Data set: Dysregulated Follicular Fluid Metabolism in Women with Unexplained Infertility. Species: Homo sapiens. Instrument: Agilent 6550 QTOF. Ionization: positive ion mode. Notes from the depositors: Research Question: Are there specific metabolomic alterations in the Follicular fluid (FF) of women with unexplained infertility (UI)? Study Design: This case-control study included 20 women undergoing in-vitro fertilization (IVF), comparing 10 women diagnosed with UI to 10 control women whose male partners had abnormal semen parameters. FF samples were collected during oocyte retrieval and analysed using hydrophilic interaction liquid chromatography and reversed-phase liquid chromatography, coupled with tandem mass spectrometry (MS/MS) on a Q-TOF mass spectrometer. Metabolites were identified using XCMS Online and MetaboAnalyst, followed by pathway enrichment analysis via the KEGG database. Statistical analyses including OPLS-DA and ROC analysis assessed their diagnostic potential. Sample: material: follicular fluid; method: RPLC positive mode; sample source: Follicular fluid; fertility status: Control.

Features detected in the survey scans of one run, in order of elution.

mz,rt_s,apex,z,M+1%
505.3083,324,3.4e3,-,-
352.0537,324,3.0e3,-,-
168.1379,324,2.5e3,-,-
269.1336,324,1.8e3,-,-
210.1501,324,1.7e3,-,-
366.7187,324,1.2e3,-,-
369.1675,328,1.3e4,1,27
413.1745,328,1.2e4,1,29
135.0799,328,9.1e3,1,13
476.2492,328,7.7e3,-,-
331.1706,328,6.2e3,-,-
457.2354,328,6.1e3,-,-
147.0640,328,3.5e3,-,-
475.2435,328,3.4e3,-,-
336.1548,328,3.4e3,-,-
300.1789,328,3.4e3,-,-
249.1112,328,3.3e3,-,-
265.1058,328,3.3e3,-,-
263.0900,328,3.2e3,-,-
315.1760,328,3.1e3,-,-
211.1681,328,3.1e3,-,-
137.1317,328,3.0e3,-,-
790.3748,328,2.9e3,-,-
161.1311,328,2.9e3,-,-
129.0541,328,2.7e3,-,-
102.0461,328,2.7e3,-,-
327.0063,328,2.5e3,-,-
430.2127,328,2.3e3,-,-
274.1989,328,2.2e3,-,-
186.1842,328,2.1e3,-,-
157.1000,328,1.8e3,-,-
104.0605,328,1.6e3,-,-
338.1525,328,1.2e3,-,-
236.1270,332,1.2e4,-,-
228.1943,332,9.3e3,1,13
201.1254,332,9.1e3,-,-
474.2310,332,7.8e3,-,-
153.1267,332,7.8e3,-,-
398.2031,332,6.3e3,-,-
143.0842,332,5.3e3,-,-
466.2199,332,5.3e3,-,-
128.0618,332,5.0e3,-,-
127.0376,332,4.5e3,-,-
250.1427,332,4.3e3,-,-
153.0892,332,3.7e3,-,-
412.1775,332,3.0e3,-,-
329.0032,332,2.8e3,-,-
499.2776,332,2.8e3,1,35
192.1022,332,2.5e3,-,-
275.1284,332,2.4e3,-,-
299.1431,332,2.0e3,-,-
444.2259,332,1.8e3,-,-
207.1728,332,1.6e3,-,-
171.1378,332,1.6e3,-,-
361.1809,335,1.1e4,-,-
331.2076,335,1.1e4,-,-
332.2408,335,1.0e4,-,-
309.2254,335,9.6e3,-,-
102.0909,335,9.3e3,-,-
501.3500,335,7.5e3,1,28
193.1209,335,7.4e3,-,-
333.1658,335,5.1e3,-,-
177.1261,335,4.9e3,-,-
135.1162,335,4.4e3,-,-
186.2204,335,4.2e3,-,-
253.1416,335,2.9e3,-,-
203.1058,335,2.6e3,-,-
163.1115,335,2.5e3,-,-
185.0643,335,2.3e3,-,-
232.0738,335,2.2e3,-,-
267.1922,335,2.1e3,-,-
392.2547,335,2.0e3,-,-
437.3092,335,1.9e3,-,-
189.0889,335,1.6e3,-,-
203.1415,335,1.3e3,-,-
152.1127,335,1.3e3,-,-
308.7605,335,1.2e3,-,-
209.1162,340,9.6e3,-,-
209.1527,340,8.0e3,-,-
237.1118,340,5.9e3,-,-
312.2140,340,4.9e3,-,-
239.1601,340,4.2e3,-,-
237.1832,340,3.7e3,-,-
255.1217,340,3.6e3,-,-
345.1867,340,3.5e3,-,-
472.2673,340,3.5e3,-,-
536.2091,340,3.3e3,-,-
250.0852,340,3.3e3,-,-
149.1313,340,3.1e3,-,-
192.1377,340,2.9e3,-,-
191.0838,340,2.7e3,-,-
217.1208,340,2.6e3,-,-
175.1468,340,2.5e3,-,-
249.1460,340,1.9e3,-,-
187.1097,340,1.8e3,-,-
199.1668,340,1.5e3,-,-
247.1664,340,1.3e3,-,-
295.1888,344,1.2e4,1,18
181.1211,344,1.1e4,1,15
372.2561,344,8.9e3,-,-
360.2357,344,6.8e3,-,-
219.1730,344,6.2e3,-,-
339.2345,344,5.0e3,-,-
375.1966,344,4.7e3,-,-
376.0981,344,3.9e3,-,-
223.1674,344,3.2e3,-,-
331.0410,344,2.9e3,-,-
262.2361,344,2.9e3,-,-
128.1424,344,2.7e3,-,-
221.1165,344,2.6e3,-,-
317.1696,344,2.6e3,-,-
225.0906,344,2.6e3,-,-
207.0990,344,2.4e3,-,-
277.1773,344,2.3e3,-,-
189.1258,344,1.8e3,-,-
231.1352,344,1.7e3,-,-
173.1309,344,1.5e3,-,-
112.9989,344,1.2e3,-,-
359.2016,347,1.0e4,-,-
177.0876,347,1.0e4,-,-
180.1390,347,8.6e3,-,-
302.2304,347,5.3e3,-,-
391.1922,347,5.0e3,-,-
283.1500,347,4.8e3,-,-
386.2392,347,4.0e3,-,-
181.1575,347,2.4e3,-,-
402.2678,351,4.8e3,-,-
386.2710,351,4.4e3,-,-
150.0913,351,3.3e3,-,-
533.4018,355,8.5e3,-,-
575.4851,355,4.5e3,-,-
455.2977,355,3.7e3,-,-
507.3501,355,2.6e3,-,-
419.2987,355,2.0e3,-,-
125.0693,355,1.5e3,-,-
302.1846,360,1.3e4,1,26
825.4294,360,1.0e4,1,43
207.6058,360,7.9e3,2,29
770.4801,360,7.1e3,2,80
789.4620,360,5.4e3,-,-
208.1428,360,4.9e3,-,-
460.2089,360,4.8e3,-,-
375.2482,360,4.7e3,-,-
405.2422,360,3.7e3,-,-
450.1803,360,3.5e3,-,-
348.2622,360,3.4e3,-,-
456.1969,360,2.3e3,-,-
505.4074,360,1.7e3,-,-
367.2665,363,7.9e3,-,-
389.2481,363,7.8e3,-,-
235.1313,363,7.6e3,-,-
136.1114,363,5.4e3,-,-
293.1074,363,2.6e3,-,-
477.3765,363,1.6e3,-,-
449.3452,367,8.1e3,1,29
413.2705,367,7.7e3,-,-
435.2525,367,6.6e3,-,-
430.2961,367,4.8e3,-,-
425.1533,367,4.4e3,-,-
796.5635,367,4.2e3,-,-
413.1340,367,3.0e3,-,-
785.4668,372,6.3e3,1,42
461.3450,372,4.5e3,-,-
654.3405,372,4.3e3,-,-
142.1577,372,4.2e3,-,-
429.1872,372,3.3e3,-,-
433.3138,372,3.0e3,-,-
469.3174,372,2.3e3,-,-
227.1755,372,2.1e3,-,-
265.1911,372,2.0e3,-,-
599.3857,375,1.3e4,-,-
228.2308,375,7.9e3,-,-
504.3329,375,6.7e3,-,-
193.1573,375,4.5e3,-,-
150.1266,375,4.1e3,-,-
299.1379,375,3.9e3,-,-
427.2455,375,3.1e3,-,-
328.2452,375,2.9e3,-,-
283.1155,378,6.5e3,-,-
325.2251,378,6.3e3,-,-
107.0485,378,5.9e3,-,-
271.0769,378,4.3e3,-,-
237.1819,378,3.6e3,-,-
211.1677,378,3.3e3,-,-
296.2194,378,3.2e3,-,-
458.2940,378,3.0e3,-,-
350.2045,378,2.9e3,-,-
308.7598,378,1.3e3,-,-
337.0504,383,9.5e3,-,-
471.3051,383,9.2e3,1,41
347.2192,383,7.4e3,-,-
353.2076,383,6.1e3,-,-
474.3222,383,4.7e3,-,-
170.0592,383,3.3e3,-,-
295.1981,383,3.3e3,-,-
474.2445,383,2.8e3,-,-
155.1051,383,2.8e3,-,-
221.1160,383,2.5e3,-,-
601.3657,383,2.4e3,-,-
283.1852,383,2.2e3,-,-
195.1348,383,2.2e3,-,-
203.1416,383,1.9e3,-,-
384.2703,383,1.8e3,-,-
217.1195,383,1.7e3,-,-
109.1006,387,9.3e3,-,-
434.7771,387,8.2e3,2,56
414.2246,387,5.5e3,-,-
453.1649,387,3.5e3,-,-
442.2057,387,3.4e3,-,-
425.3084,387,2.9e3,-,-
488.3042,387,2.6e3,-,-
350.1706,387,2.6e3,-,-
160.0934,387,2.3e3,-,-
131.1168,387,2.3e3,-,-
767.5005,387,2.2e3,-,-
385.1621,387,2.2e3,-,-
195.1728,387,2.2e3,-,-
205.1572,387,2.0e3,-,-
127.0364,387,1.9e3,-,-
122.0597,387,1.9e3,-,-
214.2149,387,1.8e3,-,-
369.1700,387,1.7e3,-,-
147.0440,387,1.6e3,-,-
220.1733,387,1.6e3,-,-
301.2125,387,1.6e3,-,-
177.1626,387,1.3e3,-,-
103.0537,390,7.0e3,-,-
441.2048,390,5.3e3,-,-
295.1158,390,4.7e3,-,-
277.1777,390,4.5e3,1,28
463.2993,390,3.6e3,-,-
291.1929,390,3.3e3,-,-
228.1941,390,3.0e3,-,-
267.1929,390,2.5e3,-,-
330.2606,390,2.3e3,-,-
470.2341,390,2.2e3,-,-
231.0997,390,1.9e3,-,-
255.1559,390,1.8e3,-,-
203.1052,390,1.7e3,-,-
102.0459,390,1.7e3,-,-
206.1160,394,1.3e4,-,-
474.2814,394,1.2e4,1,33
135.0796,394,9.5e3,1,16
308.1945,394,8.7e3,-,-
281.1366,394,8.1e3,1,19
191.1415,394,6.3e3,-,-
548.3581,394,5.6e3,-,-
230.2460,394,4.5e3,-,-
485.2679,394,3.7e3,-,-
397.1981,394,3.7e3,-,-
374.2412,394,3.3e3,-,-
494.2502,394,3.2e3,-,-
564.2394,394,2.8e3,-,-
104.0611,394,2.5e3,-,-
527.3057,394,2.1e3,-,-
165.0890,394,2.1e3,-,-
167.1417,394,1.9e3,-,-
500.2966,394,1.9e3,-,-
269.1646,394,1.8e3,-,-
373.1739,394,1.8e3,-,-
164.1429,394,1.7e3,-,-
193.1903,394,1.7e3,-,-
298.2002,394,1.6e3,-,-
107.0846,397,1.1e4,-,-
504.2747,397,6.1e3,1,35
229.0954,397,5.3e3,-,-
571.3181,397,4.7e3,-,-
591.3133,397,4.4e3,1,40
149.0952,397,3.7e3,-,-
290.2667,397,3.7e3,-,-
444.3081,397,3.3e3,-,-
177.0531,397,3.2e3,-,-
459.2191,397,2.6e3,-,-
206.1642,397,2.2e3,-,-
167.1045,397,1.9e3,-,-
207.1355,397,1.8e3,-,-
173.0944,397,1.6e3,-,-
476.2547,397,1.6e3,-,-
285.2131,397,1.5e3,-,-
149.1313,401,1.2e4,-,-
121.1005,401,1.2e4,-,-
418.2232,401,8.0e3,-,-
153.1263,401,6.5e3,-,-
200.1994,401,5.1e3,-,-
403.1720,401,3.4e3,-,-
458.2369,401,2.7e3,-,-
241.2019,401,2.7e3,-,-
158.9727,401,1.7e3,-,-
331.1283,405,1.2e4,1,16
240.2303,405,9.5e3,1,21
385.0827,405,8.8e3,-,-
139.1211,405,8.0e3,-,-
221.1519,405,5.4e3,-,-
441.7845,405,4.8e3,2,67
244.2250,405,4.3e3,-,-
193.1206,405,4.2e3,-,-
287.1986,405,3.4e3,-,-
333.1021,405,2.9e3,-,-
400.0741,405,2.9e3,-,-
175.0146,405,2.7e3,-,-
125.0959,405,2.6e3,-,-
177.0665,405,2.2e3,-,-
538.3324,405,2.1e3,-,-
139.0738,405,1.9e3,-,-
498.2297,405,1.8e3,-,-
187.0839,405,1.7e3,-,-
366.2622,405,1.7e3,-,-
226.1794,405,1.4e3,-,-
355.1517,405,1.3e3,-,-
492.2555,405,1.3e3,-,-
329.2098,408,7.1e3,1,32
267.1209,408,7.1e3,-,-
167.0824,408,4.9e3,-,-
478.2931,408,4.1e3,1,39
195.0794,408,4.0e3,-,-
317.2094,408,3.9e3,-,-
210.1911,408,3.2e3,-,-
404.2061,408,2.7e3,-,-
179.0827,408,2.7e3,-,-
530.2920,408,2.4e3,-,-
288.2139,408,1.9e3,-,-
239.1620,408,1.9e3,-,-
151.1470,408,1.7e3,-,-
131.0681,408,1.6e3,-,-
434.2115,408,1.6e3,-,-
141.0895,408,1.6e3,-,-
177.0326,408,1.5e3,-,-
265.2134,408,1.4e3,-,-
370.1982,411,9.8e3,-,-
251.0686,411,5.7e3,-,-
223.0738,411,5.5e3,-,-
248.1627,411,4.7e3,-,-
576.3779,411,3.0e3,-,-
161.0948,411,2.9e3,-,-
294.1602,411,2.9e3,-,-
223.1670,411,2.6e3,-,-
178.1217,411,2.3e3,-,-
295.1927,411,2.1e3,-,-
225.1842,411,1.9e3,-,-
469.1799,411,1.7e3,-,-
403.1360,411,1.6e3,-,-
153.0893,411,1.5e3,-,-
362.2348,411,1.3e3,-,-
253.2141,415,9.8e3,1,22
288.2516,415,8.6e3,1,23
325.1415,415,5.2e3,-,-
386.2862,415,4.8e3,-,-
311.2193,415,4.7e3,-,-
233.1882,415,3.8e3,-,-
351.2116,415,3.1e3,-,-
265.1788,415,2.5e3,-,-
347.1230,415,2.4e3,-,-
197.1522,415,2.3e3,-,-
578.3988,415,2.2e3,-,-
354.0691,415,2.1e3,-,-
223.1313,415,2.0e3,-,-
167.0326,415,1.9e3,-,-
431.3119,415,1.9e3,-,-
148.9437,415,1.8e3,-,-
178.0767,415,1.7e3,-,-
285.1838,415,1.4e3,-,-
327.2011,415,1.3e3,-,-
322.2362,415,1.2e3,-,-
169.1208,415,1.2e3,-,-
119.0485,418,1.2e4,-,-
591.3543,418,1.1e4,-,-
151.0956,418,8.4e3,-,-
390.3183,418,8.1e3,1,24
313.2146,418,7.9e3,-,-
296.1820,418,6.1e3,-,-
133.0845,418,5.2e3,-,-
311.1952,418,4.9e3,-,-
448.3418,418,4.4e3,-,-
636.4111,418,3.9e3,-,-
518.3077,418,3.7e3,1,47
318.2967,418,3.3e3,-,-
374.2857,418,3.1e3,-,-
397.2324,418,1.9e3,-,-
245.0776,418,1.7e3,-,-
333.2017,418,1.7e3,-,-
430.2943,418,1.6e3,-,-
261.1287,418,1.4e3,-,-
362.3026,421,1.2e4,-,-
244.2616,421,6.2e3,-,-
615.3979,421,3.4e3,-,-
165.0686,421,2.9e3,-,-
223.0945,421,2.4e3,-,-
116.0605,421,2.2e3,-,-
255.1714,421,2.2e3,-,-
411.1962,421,1.8e3,-,-
263.1972,421,1.3e3,-,-
115.0537,425,1.3e4,-,-
299.2348,425,1.3e4,1,24
151.1102,425,6.2e3,-,-
356.2769,425,5.2e3,-,-
281.2242,425,4.7e3,-,-
449.1457,425,4.6e3,-,-
297.1314,425,3.8e3,-,-
133.0642,425,3.4e3,-,-
262.1784,425,3.3e3,-,-
